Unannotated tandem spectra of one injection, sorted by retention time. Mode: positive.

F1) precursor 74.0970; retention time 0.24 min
50.516 = 3, 56.050 = 23, 57.034 = 7, 57.045 = 14, 58.066 = 6, 59.074 = 5, 62.024 = 9, 62.525 = 3, 63.023 = 4, 71.030 = 100, 71.530 = 48, 72.028 = 36, 74.097 = 47

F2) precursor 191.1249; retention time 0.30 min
60.056 = 19, 62.982 = 5, 84.081 = 4, 90.055 = 28, 105.963 = 4, 132.077 = 100, 167.999 = 4, 173.030 = 11, 184.012 = 3, 186.009 = 9

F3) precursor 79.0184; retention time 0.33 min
53.039 = 8, 56.965 = 100, 58.505 = 6, 63.998 = 5, 67.510 = 20, 69.749 = 8, 76.516 = 8, 79.018 = 2, 79.022 = 5

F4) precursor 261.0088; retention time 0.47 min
58.998 = 9, 68.983 = 8, 86.993 = 26, 99.029 = 8, 101.009 = 10, 103.024 = 17, 105.003 = 36, 117.040 = 78, 119.019 = 42, 127.024 = 13, 135.050 = 21, 143.019 = 17, 145.034 = 100, 147.014 = 8, 163.045 = 15, 171.014 = 35, 173.029 = 14, 175.009 = 8, 189.024 = 55, 199.008 = 31, 217.019 = 21, 261.009 = 59

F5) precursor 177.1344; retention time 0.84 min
55.935 = 15, 56.965 = 4, 58.066 = 2, 60.056 = 2, 72.938 = 5, 88.969 = 5, 89.060 = 4, 90.948 = 3, 93.070 = 2, 107.951 = 4, 118.086 = 100, 125.961 = 3, 128.951 = 22, 135.945 = 11, 146.961 = 10, 149.012 = 3, 153.956 = 4, 158.961 = 3

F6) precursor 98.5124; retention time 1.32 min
56.965 = 39, 70.066 = 6, 71.050 = 4, 72.938 = 14, 77.999 = 15, 87.004 = 100, 90.948 = 7, 96.010 = 9

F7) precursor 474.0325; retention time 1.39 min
433.004 = 15, 451.016 = 100, 469.027 = 29

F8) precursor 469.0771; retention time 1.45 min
56.965 = 4, 89.060 = 2, 105.070 = 8, 197.049 = 3, 215.059 = 2, 224.990 = 4, 238.099 = 2, 242.998 = 5, 261.010 = 53, 279.020 = 100, 297.031 = 7, 331.068 = 3, 348.042 = 6, 349.077 = 31, 367.087 = 9, 429.034 = 8, 445.999 = 7, 447.044 = 18, 451.017 = 4, 464.009 = 5

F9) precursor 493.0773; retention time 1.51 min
56.965 = 3, 105.070 = 7, 186.025 = 11, 187.009 = 8, 197.048 = 6, 224.989 = 2, 242.999 = 6, 261.010 = 58, 279.020 = 100, 297.032 = 2, 331.067 = 2, 349.078 = 35, 367.088 = 10, 429.035 = 6, 447.042 = 11, 451.016 = 3, 452.025 = 2, 469.988 = 3

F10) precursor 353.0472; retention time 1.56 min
79.055 = 4, 80.913 = 4, 91.036 = 3, 105.070 = 5, 123.081 = 4, 162.087 = 4, 164.920 = 4, 166.917 = 6, 196.979 = 5, 231.009 = 5, 261.010 = 40, 275.094 = 5, 279.021 = 100, 283.015 = 6, 284.025 = 19, 302.037 = 9, 335.078 = 9

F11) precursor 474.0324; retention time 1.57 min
433.005 = 16, 451.016 = 100, 469.027 = 28

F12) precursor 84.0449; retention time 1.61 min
56.050 = 24, 84.045 = 100

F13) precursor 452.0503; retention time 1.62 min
56.965 = 6, 105.070 = 2, 197.048 = 7, 215.059 = 3, 224.988 = 3, 242.998 = 4, 261.010 = 48, 279.020 = 100, 297.031 = 6, 331.066 = 3, 349.077 = 37, 367.088 = 11, 447.044 = 3

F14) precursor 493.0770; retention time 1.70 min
56.966 = 6, 69.898 = 8, 105.070 = 3, 186.025 = 5, 187.010 = 8, 197.049 = 6, 215.060 = 2, 224.989 = 2, 261.010 = 59, 261.036 = 2, 279.020 = 100, 283.992 = 5, 297.030 = 6, 331.067 = 2, 349.077 = 40, 367.088 = 12, 429.033 = 6, 447.044 = 11, 451.016 = 2, 469.993 = 6

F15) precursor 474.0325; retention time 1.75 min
433.005 = 18, 451.016 = 100, 469.027 = 26

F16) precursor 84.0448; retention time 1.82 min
56.050 = 23, 69.948 = 1, 72.028 = 1, 84.045 = 100

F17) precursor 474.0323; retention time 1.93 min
433.005 = 17, 451.016 = 100, 469.027 = 26, 474.033 = 3

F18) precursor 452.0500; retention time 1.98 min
56.965 = 6, 197.048 = 7, 215.059 = 4, 224.987 = 4, 242.998 = 4, 261.010 = 50, 279.020 = 100, 297.031 = 6, 302.036 = 2, 331.065 = 3, 349.077 = 36, 367.088 = 10, 429.033 = 2, 447.045 = 5

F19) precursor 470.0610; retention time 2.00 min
56.965 = 5, 105.070 = 3, 174.972 = 2, 197.048 = 4, 215.059 = 3, 224.987 = 4, 242.998 = 4, 261.010 = 53, 262.013 = 3, 279.020 = 100, 280.023 = 7, 284.026 = 2, 297.030 = 7, 302.036 = 3, 331.066 = 3, 349.077 = 32, 350.080 = 3, 367.087 = 11, 429.034 = 6, 447.047 = 13, 448.046 = 4

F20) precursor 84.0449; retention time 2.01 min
56.050 = 23, 67.055 = 1, 84.045 = 100

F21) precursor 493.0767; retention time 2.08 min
56.965 = 4, 197.048 = 5, 215.059 = 3, 224.987 = 4, 242.999 = 4, 261.010 = 52, 279.020 = 100, 284.025 = 3, 297.031 = 6, 302.036 = 3, 331.067 = 3, 349.077 = 34, 367.088 = 10, 429.033 = 7, 447.044 = 16

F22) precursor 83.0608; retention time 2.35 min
52.163 = 2, 54.213 = 3, 55.055 = 100, 83.061 = 71

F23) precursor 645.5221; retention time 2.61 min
57.071 = 2, 58.066 = 34, 62.061 = 4, 212.237 = 3, 230.247 = 100, 459.488 = 11

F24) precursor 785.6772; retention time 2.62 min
58.066 = 34, 62.061 = 4, 212.237 = 3, 230.247 = 100, 459.488 = 12

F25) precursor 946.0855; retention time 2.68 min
70.066 = 2, 71.086 = 2, 84.081 = 2, 86.097 = 3, 89.060 = 3, 184.074 = 6, 200.237 = 23, 201.241 = 9, 212.236 = 2, 214.252 = 12, 215.256 = 3, 230.224 = 3, 230.247 = 100, 231.251 = 23

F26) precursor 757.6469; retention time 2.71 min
58.066 = 32, 62.061 = 4, 212.237 = 3, 230.247 = 100, 459.488 = 12

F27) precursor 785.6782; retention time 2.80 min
57.071 = 2, 58.066 = 35, 62.061 = 4, 212.237 = 3, 230.247 = 100, 459.488 = 11

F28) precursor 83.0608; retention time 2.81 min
55.055 = 100, 83.061 = 43

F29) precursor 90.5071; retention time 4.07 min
65.039 = 13, 69.897 = 19, 69.902 = 33, 72.081 = 100

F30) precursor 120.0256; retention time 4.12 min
56.050 = 62, 67.952 = 45, 92.050 = 89, 93.045 = 82, 102.092 = 85, 103.054 = 100

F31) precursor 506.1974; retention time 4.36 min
89.060 = 26, 116.972 = 40, 116.985 = 23, 131.000 = 36, 140.000 = 15, 143.000 = 14, 151.096 = 18, 191.036 = 19, 194.024 = 24, 205.052 = 17, 218.060 = 27, 232.075 = 21, 246.091 = 16, 260.107 = 19, 297.009 = 16, 311.025 = 13, 419.139 = 18, 424.143 = 28, 437.150 = 31, 442.155 = 100, 460.166 = 67, 465.171 = 83

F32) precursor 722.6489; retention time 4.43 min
57.071 = 4, 71.086 = 3, 86.097 = 3, 87.044 = 4, 89.060 = 100, 130.086 = 4, 133.086 = 59, 177.112 = 20, 184.073 = 8, 221.138 = 5, 239.149 = 4, 283.174 = 5, 327.201 = 73, 722.649 = 8

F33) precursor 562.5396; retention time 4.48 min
57.071 = 4, 71.086 = 3, 89.060 = 61, 107.070 = 4, 133.086 = 24, 151.096 = 5, 177.112 = 5, 195.122 = 100, 264.268 = 2

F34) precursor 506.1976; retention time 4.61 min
116.972 = 38, 116.985 = 20, 131.000 = 32, 140.000 = 13, 181.015 = 13, 191.037 = 17, 193.016 = 13, 194.024 = 20, 205.052 = 14, 208.039 = 12, 218.060 = 26, 232.075 = 19, 246.091 = 15, 260.107 = 17, 297.009 = 14, 311.024 = 13, 419.139 = 18, 424.143 = 30, 437.149 = 28, 442.155 = 100, 460.166 = 61, 465.171 = 84

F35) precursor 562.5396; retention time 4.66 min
57.071 = 5, 71.086 = 3, 87.044 = 2, 89.060 = 73, 107.070 = 5, 117.091 = 2, 133.086 = 27, 151.096 = 5, 177.112 = 5, 195.123 = 100

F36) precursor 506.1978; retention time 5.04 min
116.972 = 41, 116.985 = 23, 131.000 = 33, 140.000 = 15, 191.036 = 18, 193.016 = 15, 194.023 = 22, 205.052 = 17, 207.031 = 12, 208.039 = 12, 218.060 = 26, 232.076 = 19, 246.091 = 14, 260.107 = 16, 297.008 = 14, 311.024 = 15, 419.139 = 18, 424.143 = 31, 437.149 = 26, 442.155 = 100, 460.165 = 61, 465.171 = 85

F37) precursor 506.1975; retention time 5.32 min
116.972 = 40, 116.985 = 24, 131.000 = 32, 143.000 = 13, 181.015 = 12, 191.037 = 18, 193.016 = 12, 194.024 = 20, 205.052 = 17, 218.060 = 23, 232.075 = 18, 246.091 = 15, 260.107 = 18, 274.122 = 12, 297.008 = 14, 311.024 = 12, 419.137 = 18, 424.144 = 28, 437.149 = 29, 442.155 = 100, 460.165 = 60, 465.171 = 84

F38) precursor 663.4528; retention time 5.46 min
57.071 = 50, 89.060 = 4, 91.055 = 7, 105.070 = 3, 147.117 = 8, 153.070 = 3, 184.073 = 3, 233.036 = 6, 239.148 = 2, 251.046 = 16, 327.077 = 100, 383.140 = 73, 439.202 = 73, 495.265 = 58, 551.328 = 65, 607.390 = 50, 663.460 = 23

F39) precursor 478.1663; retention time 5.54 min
86.097 = 11, 116.972 = 33, 116.985 = 13, 131.000 = 16, 180.008 = 10, 181.015 = 16, 191.036 = 11, 193.016 = 13, 194.024 = 15, 205.052 = 18, 208.039 = 9, 217.054 = 9, 218.060 = 16, 219.067 = 12, 232.075 = 17, 246.091 = 10, 337.272 = 9, 396.111 = 15, 414.124 = 100, 432.134 = 59, 437.139 = 70, 478.166 = 9

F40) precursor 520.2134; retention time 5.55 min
86.097 = 32, 116.972 = 39, 116.984 = 28, 125.000 = 18, 131.000 = 47, 143.000 = 18, 184.073 = 98, 191.036 = 20, 194.023 = 21, 208.039 = 15, 218.060 = 24, 232.075 = 22, 246.091 = 20, 260.106 = 18, 297.008 = 15, 415.144 = 17, 433.155 = 31, 438.159 = 39, 451.165 = 42, 456.170 = 100, 474.182 = 55, 479.186 = 77

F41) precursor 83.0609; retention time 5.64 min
55.055 = 17, 56.050 = 33, 60.985 = 2, 83.061 = 100

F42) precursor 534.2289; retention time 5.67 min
116.972 = 27, 116.985 = 34, 131.000 = 55, 140.000 = 14, 143.000 = 17, 157.016 = 19, 191.036 = 18, 194.023 = 25, 204.044 = 17, 218.059 = 19, 246.090 = 17, 260.107 = 17, 286.987 = 17, 297.008 = 21, 311.024 = 28, 429.158 = 21, 447.172 = 42, 452.176 = 41, 465.180 = 59, 470.186 = 100, 488.197 = 75, 493.201 = 77

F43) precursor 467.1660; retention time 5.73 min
118.965 = 45, 118.978 = 32, 132.993 = 40, 141.994 = 14, 144.993 = 16, 182.003 = 16, 193.032 = 16, 196.019 = 25, 207.047 = 16, 210.034 = 15, 220.055 = 29, 234.070 = 20, 248.086 = 15, 262.102 = 15, 299.004 = 17, 403.124 = 18, 421.135 = 39, 426.139 = 26, 439.145 = 62, 444.151 = 100, 462.162 = 58, 467.167 = 54

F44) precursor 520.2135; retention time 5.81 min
116.972 = 33, 116.985 = 28, 131.000 = 43, 140.000 = 14, 140.985 = 13, 143.000 = 15, 157.016 = 13, 191.036 = 18, 194.023 = 19, 218.060 = 26, 232.076 = 24, 246.091 = 16, 274.122 = 13, 297.007 = 17, 311.025 = 15, 415.143 = 20, 433.153 = 35, 438.160 = 39, 451.165 = 45, 456.171 = 100, 474.181 = 54, 479.187 = 58

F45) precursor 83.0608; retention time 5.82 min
55.055 = 37, 56.050 = 6, 83.061 = 100

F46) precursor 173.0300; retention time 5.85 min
78.997 = 2, 80.993 = 5, 90.904 = 9, 97.008 = 4, 99.004 = 31, 100.112 = 4, 104.009 = 7, 117.070 = 3, 122.019 = 100, 128.143 = 3, 131.085 = 3, 131.930 = 8, 132.004 = 42, 145.035 = 15, 149.940 = 10, 150.014 = 86, 173.030 = 20

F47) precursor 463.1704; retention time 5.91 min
72.936 = 6, 91.059 = 8, 105.067 = 15, 117.067 = 6, 131.082 = 8, 176.996 = 9, 178.975 = 11, 192.994 = 7, 295.114 = 6, 377.086 = 13, 379.101 = 8, 381.116 = 6, 395.096 = 18, 397.112 = 41, 399.128 = 28, 417.138 = 73, 420.127 = 7, 422.143 = 32, 435.148 = 36, 440.154 = 100, 458.165 = 15, 463.170 = 30

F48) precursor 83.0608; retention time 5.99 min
55.055 = 27, 80.987 = 2, 83.061 = 100

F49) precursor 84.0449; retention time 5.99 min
55.055 = 1, 56.050 = 26, 67.055 = 1, 69.058 = 1, 84.045 = 100

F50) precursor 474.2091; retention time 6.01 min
91.055 = 6, 258.994 = 14, 260.002 = 5, 263.997 = 2, 277.005 = 25, 278.012 = 8, 291.020 = 2, 351.127 = 10, 369.139 = 11, 387.151 = 67, 392.155 = 4, 405.161 = 100, 410.167 = 18, 423.172 = 12, 428.177 = 28, 433.183 = 3, 451.137 = 3, 451.201 = 3

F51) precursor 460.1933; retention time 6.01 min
89.060 = 2, 91.054 = 9, 92.058 = 2, 105.070 = 3, 133.086 = 2, 258.994 = 11, 260.001 = 3, 277.004 = 19, 278.012 = 6, 337.110 = 6, 339.165 = 3, 355.123 = 7, 373.135 = 41, 378.141 = 3, 391.145 = 100, 396.151 = 16, 409.155 = 11, 414.161 = 31, 419.168 = 4, 437.125 = 6, 437.178 = 3

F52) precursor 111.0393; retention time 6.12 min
78.999 = 3, 87.004 = 5, 88.005 = 100, 97.010 = 52, 106.015 = 4

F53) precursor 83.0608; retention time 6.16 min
51.044 = 2, 55.055 = 40, 83.061 = 100

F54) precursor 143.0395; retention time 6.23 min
56.943 = 7, 57.943 = 4, 60.987 = 13, 69.971 = 5, 72.938 = 7, 73.938 = 4, 78.998 = 17, 97.008 = 32, 102.013 = 13, 113.964 = 5, 114.965 = 9, 118.967 = 7, 120.024 = 100, 138.034 = 43

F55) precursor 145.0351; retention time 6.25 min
60.987 = 2, 62.930 = 43, 78.998 = 3, 97.008 = 3, 103.956 = 17, 121.966 = 100, 122.019 = 35, 140.030 = 3, 145.035 = 2

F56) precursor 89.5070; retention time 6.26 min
55.935 = 4, 72.045 = 2, 72.081 = 21, 72.938 = 43, 77.999 = 11, 87.004 = 100

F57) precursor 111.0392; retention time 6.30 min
70.965 = 2, 78.999 = 4, 87.004 = 6, 88.005 = 100, 97.010 = 57, 106.015 = 3

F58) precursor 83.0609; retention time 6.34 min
55.055 = 33, 56.050 = 2, 71.030 = 2, 83.061 = 100

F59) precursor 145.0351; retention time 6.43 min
62.930 = 41, 78.997 = 3, 97.008 = 3, 103.956 = 17, 121.966 = 100, 122.019 = 38

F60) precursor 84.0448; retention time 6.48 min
55.055 = 1, 56.050 = 25, 67.055 = 1, 69.058 = 1, 84.045 = 100

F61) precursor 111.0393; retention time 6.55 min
55.055 = 4, 57.935 = 2, 78.999 = 4, 87.004 = 9, 88.005 = 100, 93.070 = 3, 97.010 = 57, 106.015 = 4

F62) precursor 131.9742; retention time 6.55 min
60.987 = 5, 69.070 = 2, 72.938 = 3, 78.998 = 7, 80.993 = 6, 86.097 = 24, 87.044 = 2, 90.904 = 38, 97.008 = 12, 99.004 = 59, 104.009 = 5, 108.914 = 2, 113.964 = 2, 122.019 = 100, 126.998 = 2

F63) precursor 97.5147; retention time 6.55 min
55.055 = 5, 55.935 = 7, 56.943 = 28, 56.965 = 100, 70.066 = 11, 70.942 = 7, 72.938 = 26, 74.998 = 4, 77.001 = 7, 86.007 = 57, 88.953 = 4, 90.948 = 4, 95.012 = 6

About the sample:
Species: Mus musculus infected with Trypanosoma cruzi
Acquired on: q-exactive plus
This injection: material: left ventricle, outer wall; treatment: Trypanosoma cruzi infection; health: chronic Chagas disease
Project: chronic-stage Chagas disease - inner vs outer left ventricle (mouse)
MassIVE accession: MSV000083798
